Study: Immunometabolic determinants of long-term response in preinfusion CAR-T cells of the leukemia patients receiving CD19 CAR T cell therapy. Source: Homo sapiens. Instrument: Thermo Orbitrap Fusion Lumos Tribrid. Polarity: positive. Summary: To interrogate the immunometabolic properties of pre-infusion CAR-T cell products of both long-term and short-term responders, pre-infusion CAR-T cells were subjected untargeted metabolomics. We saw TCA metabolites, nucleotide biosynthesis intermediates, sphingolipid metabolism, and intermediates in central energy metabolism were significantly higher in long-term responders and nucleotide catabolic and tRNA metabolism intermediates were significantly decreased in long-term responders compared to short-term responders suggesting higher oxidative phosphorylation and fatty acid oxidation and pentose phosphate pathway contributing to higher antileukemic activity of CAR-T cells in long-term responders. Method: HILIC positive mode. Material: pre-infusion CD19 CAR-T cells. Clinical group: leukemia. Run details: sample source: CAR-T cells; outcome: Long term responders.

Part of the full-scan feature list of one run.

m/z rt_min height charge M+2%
399.251 0.87 1.8e6 1 -
267.172 0.87 1.4e6 - -
125.107 0.88 2.0e6 - -
338.342 0.90 1.2e7 1 -
226.180 0.90 2.9e6 1 -
209.154 0.90 1.2e6 - -
458.420 0.91 3.2e6 1 -
354.337 0.91 2.8e6 1 -
352.321 0.92 7.8e6 1 -
98.071 0.92 4.0e6 - -
430.389 0.92 3.7e6 1 5
401.341 0.92 1.8e6 1 -
83.060 0.92 1.6e6 - -
335.295 0.92 1.2e6 - -
228.196 0.94 2.9e6 1 -
313.274 0.94 1.2e6 1 -
416.352 0.95 5.3e6 1 -
213.113 0.95 1.9e6 - -
355.284 0.96 3.2e7 1 3
336.326 0.96 7.5e6 1 -
390.321 0.96 7.5e6 1 -
373.295 0.96 6.3e6 1 -
299.258 0.96 1.3e6 1 -
125.107 0.97 2.0e6 - -
327.253 0.97 2.8e6 1 -
89.060 0.97 2.1e6 1 -
136.062 0.97 2.1e6 - -
123.080 0.97 1.5e6 - -
415.212 0.98 1.7e8 1 4
432.238 0.98 5.3e7 1 4
281.138 0.98 6.6e6 1 -
473.264 0.98 6.3e6 1 -
135.080 0.98 4.4e6 1 6
91.054 0.98 2.6e6 1 -
437.193 0.98 2.5e6 1 -
488.301 0.98 2.3e6 1 -
397.201 0.98 2.1e6 1 -
295.118 0.98 1.7e6 1 -
107.085 0.98 1.4e6 - -
240.181 0.99 2.4e7 1 1
99.055 0.99 2.9e6 - -
113.071 0.99 2.6e6 - -
387.180 1.00 1.5e7 1 -
85.076 1.00 8.7e6 1 -
98.071 1.00 8.0e6 - -
404.207 1.00 6.1e6 1 -
223.154 1.00 3.6e6 1 -
83.060 1.00 3.1e6 - -
105.070 1.00 2.3e6 - -
118.065 1.00 1.3e6 - -
101.071 1.00 1.3e6 - -
140.082 1.00 1.2e6 - -
387.193 1.01 3.5e7 1 -
284.207 1.01 1.3e7 1 -
331.131 1.01 2.8e6 - -
74.060 1.01 2.4e6 - -
404.220 1.01 2.3e6 - -
385.274 1.01 1.5e6 1 -
123.080 1.01 1.3e6 - -
361.274 1.01 1.2e6 - -
339.289 1.02 2.4e6 1 -
760.584 1.03 7.7e7 1 12
786.600 1.03 4.5e7 1 17
758.569 1.03 4.3e7 1 -
784.584 1.03 4.0e7 1 -
782.569 1.03 3.7e7 1 -
732.554 1.03 3.6e7 1 16
706.538 1.03 9.3e6 1 10
756.553 1.03 6.8e6 1 -
768.590 1.03 5.4e6 1 -
730.538 1.03 5.3e6 1 -
780.553 1.03 5.3e6 1 -
746.569 1.03 4.9e6 1 10
794.605 1.03 4.5e6 1 -
766.574 1.03 4.1e6 - -
772.585 1.03 3.3e6 1 -
704.522 1.03 3.0e6 1 -
184.073 1.03 2.9e6 - -
724.528 1.03 2.7e6 1 14
792.589 1.03 2.7e6 - -
718.574 1.03 2.3e6 1 11
746.606 1.03 2.2e6 1 -
744.553 1.03 2.1e6 1 -
577.519 1.03 2.1e6 1 -
750.542 1.03 1.9e6 1 -
754.538 1.03 1.9e6 - -
84.509 1.03 1.9e6 - -
766.537 1.03 1.8e6 1 -
774.599 1.03 1.4e6 1 -
748.528 1.03 1.4e6 1 -
796.583 1.03 1.4e6 1 -
678.507 1.03 1.4e6 1 -
718.538 1.03 1.3e6 1 -
770.567 1.03 1.1e6 1 -
768.552 1.04 1.8e6 1 -
650.439 1.06 2.9e6 1 10
256.300 1.06 1.4e6 - -
403.426 1.07 1.9e6 - -
202.216 1.08 3.9e8 1 -
703.575 1.08 1.8e7 - -
142.159 1.08 4.3e6 - -
701.559 1.08 2.5e6 - -
705.584 1.08 2.4e6 1 -
214.253 1.08 2.1e6 1 -
186.222 1.09 5.2e7 1 1
74.060 1.09 2.9e7 1 -
75.044 1.09 4.2e6 - -
316.321 1.09 2.7e6 1 -
113.107 1.09 1.6e6 - -
125.107 1.10 3.3e6 - -
473.265 1.10 1.8e6 - -
200.237 1.10 1.3e6 - -
136.062 1.11 4.2e6 1 -
702.562 1.11 1.3e6 - -
704.578 1.12 7.0e6 - -
178.284 1.12 3.8e6 - -
675.543 1.12 3.3e6 1 -
288.290 1.14 4.1e6 1 -
83.060 1.14 1.5e6 - -
130.159 1.15 1.9e7 1 -
274.274 1.15 4.6e6 1 -
400.342 1.15 1.7e6 - -
193.002 1.15 1.5e6 - -
158.154 1.15 1.4e6 - -
195.123 1.15 1.4e6 - -
207.017 1.15 1.3e6 - -
426.358 1.15 1.3e6 1 -
524.371 1.16 3.5e6 1 -
113.071 1.17 1.2e7 - -
74.096 1.19 4.3e7 1 -
337.143 1.19 1.3e6 - -
138.091 1.20 1.5e6 - -
139.123 1.20 1.2e6 - -
130.159 1.21 1.3e7 - -
79.021 1.21 2.1e6 - -
97.076 1.21 1.2e6 - -
113.071 1.22 1.4e7 1 -
98.071 1.22 6.0e6 - -
101.071 1.22 1.7e6 - -
99.055 1.22 1.7e6 - -
81.045 1.22 1.4e6 - -
74.096 1.23 2.9e7 - -
85.076 1.23 5.6e6 - -
100.076 1.24 2.2e6 - -
264.159 1.24 1.7e6 - -
114.091 1.24 1.6e6 - -
114.091 1.30 1.3e6 - -
113.071 1.32 5.9e6 1 -
97.076 1.32 1.7e6 - -
122.096 1.33 1.1e7 - -
100.076 1.34 2.3e6 - -
98.071 1.37 5.2e6 - -
83.060 1.37 3.0e6 - -
81.045 1.37 2.0e6 - -
99.055 1.37 1.8e6 - -
97.076 1.37 1.2e6 - -
85.076 1.38 5.8e6 1 -
74.096 1.44 2.1e7 1 -
98.071 1.44 2.7e6 - -
85.076 1.45 3.9e6 - -
124.059 1.47 2.5e6 - -
98.071 1.49 6.8e6 1 -
81.045 1.49 2.6e6 - -
99.055 1.49 2.3e6 - -
136.062 1.49 1.8e6 - -
79.021 1.50 7.5e6 - -
138.091 1.51 1.2e6 - -
124.059 1.52 3.0e6 - -
136.062 1.55 1.8e6 - -
98.071 1.58 3.0e6 - -
136.062 1.58 1.8e6 - -
74.096 1.62 1.6e7 1 -
85.076 1.64 4.6e6 - -
125.107 1.64 1.8e6 - -
252.020 1.66 9.0e6 - -
123.055 1.67 5.4e7 1 -
124.059 1.68 3.6e6 1 -
113.071 1.68 2.8e6 1 -
99.055 1.68 2.6e6 - -
98.071 1.69 7.1e6 1 -
85.076 1.69 6.7e6 1 -
83.060 1.69 3.0e6 1 -
81.045 1.69 2.9e6 1 -
101.071 1.69 1.3e6 - -
100.076 1.71 2.3e6 - -
136.062 1.72 1.8e6 - -
74.096 1.76 1.9e7 - -
125.107 1.77 2.2e6 - -
100.076 1.79 2.5e6 - -
74.096 1.80 2.2e7 1 -
125.107 1.80 2.4e6 - -
229.004 1.80 2.0e6 - -
100.076 1.84 2.3e6 - -
98.071 1.90 4.1e6 - -
74.096 1.92 1.9e7 1 -
130.159 1.92 5.2e6 - -
192.159 1.93 1.1e7 1 -
74.097 1.93 1.6e7 1 -
98.071 1.94 4.3e6 - -
83.060 1.94 2.3e6 - -
99.055 1.94 1.9e6 - -
113.071 1.94 1.7e6 1 -
81.045 1.94 1.6e6 1 -
74.096 1.97 1.8e7 - -
125.107 1.97 2.1e6 - -
210.993 2.04 3.3e6 - -
100.076 2.04 2.4e6 - -
130.159 2.06 4.6e6 - -
125.107 2.06 2.2e6 - -
110.071 2.09 1.3e6 - -
98.071 2.10 6.6e6 1 -
85.076 2.10 6.0e6 - -
97.076 2.10 5.4e6 - -
81.045 2.10 3.0e6 1 -
83.060 2.10 2.9e6 1 -
113.071 2.10 2.4e6 - -
99.055 2.10 2.1e6 - -
101.071 2.10 1.4e6 - -
140.082 2.10 1.2e6 - -
130.159 2.13 4.3e6 - -
125.107 2.13 2.3e6 - -
130.159 2.20 3.2e6 - -
85.076 2.24 4.9e6 - -
125.107 2.24 2.2e6 - -
83.060 2.24 2.0e6 - -
98.071 2.25 3.9e6 - -
113.071 2.25 1.7e6 - -
125.107 2.28 2.5e6 1 -
81.045 2.29 1.5e6 - -
83.060 2.29 1.5e6 - -
74.096 2.31 1.7e7 - -
122.096 2.31 1.1e7 - -
130.159 2.31 3.2e6 - -
136.062 2.31 2.2e6 - -
98.071 2.36 2.6e6 - -
83.060 2.36 1.5e6 - -
74.096 2.37 1.5e7 - -
130.159 2.37 2.4e6 - -
100.076 2.38 2.6e6 1 -
130.159 2.40 2.5e6 - -
125.107 2.40 2.3e6 - -
83.060 2.41 1.8e6 - -
98.071 2.43 2.3e6 - -
85.076 2.47 6.3e6 1 -
98.071 2.47 2.9e6 - -
113.071 2.47 1.7e6 - -
81.045 2.47 1.7e6 - -
98.071 2.53 6.8e6 1 -
83.060 2.53 2.8e6 - -
81.045 2.53 2.7e6 - -
125.107 2.53 2.2e6 - -
74.096 2.54 9.9e6 - -
274.274 2.54 1.2e6 - -
85.076 2.61 4.0e6 - -
83.060 2.68 2.1e6 - -
74.096 2.69 9.4e6 - -
125.107 2.71 2.1e6 - -
83.060 2.77 1.6e6 - -
136.062 2.79 2.0e6 - -
98.071 2.80 2.9e6 - -
81.045 2.80 1.2e6 - -
100.076 2.81 2.1e6 - -
98.071 2.85 3.4e6 - -
83.060 2.85 2.0e6 - -
81.045 2.85 2.0e6 - -
113.071 2.89 1.9e6 1 -
101.071 2.89 1.2e6 - -
98.071 2.90 4.6e6 1 -
83.060 2.90 2.7e6 - -
125.107 2.90 2.2e6 - -
81.045 2.90 2.2e6 - -
99.055 2.90 1.8e6 - -
100.076 2.91 2.0e6 - -
85.076 2.92 5.6e6 1 -
99.055 2.97 1.2e6 - -
97.076 3.01 1.4e6 - -
100.076 3.02 1.8e6 - -
85.076 3.04 6.8e6 - -
101.071 3.04 1.3e6 - -
98.071 3.05 3.2e6 1 -
83.060 3.05 1.8e6 - -
136.062 3.06 1.9e6 - -
125.107 3.07 2.1e6 - -
98.071 3.15 2.8e6 - -
83.060 3.20 1.5e6 - -
98.071 3.27 2.6e6 - -
83.060 3.28 1.5e6 - -
100.076 3.29 1.4e6 - -
98.071 3.37 4.2e6 - -
83.060 3.37 1.3e6 - -
98.071 3.43 2.8e6 - -
130.159 3.48 1.8e6 - -
98.071 3.50 4.1e6 - -
85.076 3.50 2.8e6 - -
136.062 3.51 1.7e6 - -
85.076 3.56 2.7e6 1 -
98.071 3.59 6.1e6 - -
130.159 3.64 3.2e6 - -
97.076 3.64 1.9e6 - -
98.071 3.68 1.6e6 - -
98.071 4.00 5.1e6 - -
85.076 4.00 1.8e6 - -
74.096 4.12 1.2e6 - -
782.569 4.13 4.7e6 1 -
136.062 4.18 1.6e6 - -
122.096 4.23 3.1e6 - -
786.600 4.24 8.6e6 1 22
784.584 4.24 5.9e6 1 -
759.573 4.31 3.2e6 - -
760.585 4.34 1.6e7 1 13
758.569 4.34 6.5e6 - -
732.554 4.35 7.6e6 1 16
122.096 4.36 2.8e6 - -
706.538 4.43 2.1e6 1 12
186.222 4.47 1.9e7 1 1
193.002 4.47 1.3e6 - -
202.216 4.51 3.0e7 1 -
650.439 4.62 1.3e6 1 8
130.159 4.63 9.5e6 1 -
137.046 4.70 1.0e7 1 -
74.096 4.70 5.3e6 - -
703.575 4.76 1.2e7 1 10
701.559 4.76 1.3e6 1 -
675.543 4.77 1.9e6 1 10
74.096 4.78 9.4e6 - -
74.096 4.89 1.1e7 1 -
524.371 4.89 2.9e6 1 5
74.096 4.91 1.2e7 1 -
496.340 4.93 4.9e6 1 4
627.535 4.95 3.2e6 1 17
625.519 4.95 1.3e6 1 -
113.107 5.02 2.4e6 1 -
158.154 5.10 1.6e6 1 -
199.001 5.14 2.5e6 - -
140.002 5.14 1.4e6 - -
181.029 5.14 1.3e6 1 -
136.062 5.16 3.5e6 1 -
113.107 5.17 1.5e6 - -
74.096 5.22 1.9e7 - -
74.096 5.24 1.7e7 - -
74.096 5.29 1.5e7 - -
158.154 5.34 2.0e6 1 -
74.096 5.35 1.2e7 - -
137.046 5.47 2.2e6 1 -
713.067 5.55 3.1e6 1 76
711.069 5.55 2.5e6 1 -
717.060 5.55 1.3e6 - -
113.107 5.56 1.2e6 - -
709.072 5.57 1.3e6 - -
105.110 5.60 4.7e6 1 -
104.107 5.61 7.6e7 1 -
208.116 5.61 2.0e7 1 -
233.054 5.78 3.2e6 1 38
121.084 5.99 3.0e7 1 -
118.065 6.06 1.5e6 - -
150.063 6.06 1.2e6 1 -
121.084 6.07 7.0e7 1 -
104.058 6.07 7.9e6 1 -
119.069 6.07 2.4e6 - -
120.081 6.07 1.3e6 - -
167.090 6.08 1.4e8 1 -
211.053 6.08 4.9e6 - -
132.102 6.10 1.3e6 - -
167.163 6.12 1.4e7 - -
199.001 6.12 1.2e6 1 42
136.062 6.16 2.9e6 - -
132.102 6.16 1.9e6 1 -
136.062 6.19 3.0e6 - -
113.107 6.19 1.6e6 - -
218.139 6.22 1.4e6 1 -
333.039 6.30 2.2e6 1 -
189.005 6.30 2.1e6 1 -
355.020 6.30 1.8e6 1 -
311.057 6.31 1.7e6 1 -
167.023 6.32 6.9e6 1 1
363.065 6.33 1.3e6 1 -
359.125 6.34 1.8e6 1 -
341.083 6.34 1.4e6 1 -
132.102 6.35 2.2e6 - -
197.049 6.36 8.4e6 - -
140.068 6.36 1.7e6 1 -
349.127 6.36 1.5e6 - -
371.109 6.36 1.5e6 1 8
188.092 6.37 7.4e6 1 1
219.031 6.37 2.1e6 - -
265.112 6.38 5.3e6 1 4
122.071 6.38 1.2e6 1 14
205.068 6.38 1.3e6 1 -
104.992 6.43 2.5e6 - -
186.995 6.43 1.7e6 1 -
199.001 6.49 1.2e6 1 40
113.107 6.50 1.4e6 - -
156.042 6.53 4.3e6 - -
316.920 6.54 1.0e7 1 20
218.943 6.54 6.5e6 1 16
228.997 6.54 1.6e6 - -
266.953 6.54 1.5e6 - -
176.875 6.54 1.5e6 - -
414.897 6.55 4.1e6 1 28
112.896 6.55 2.5e6 - -
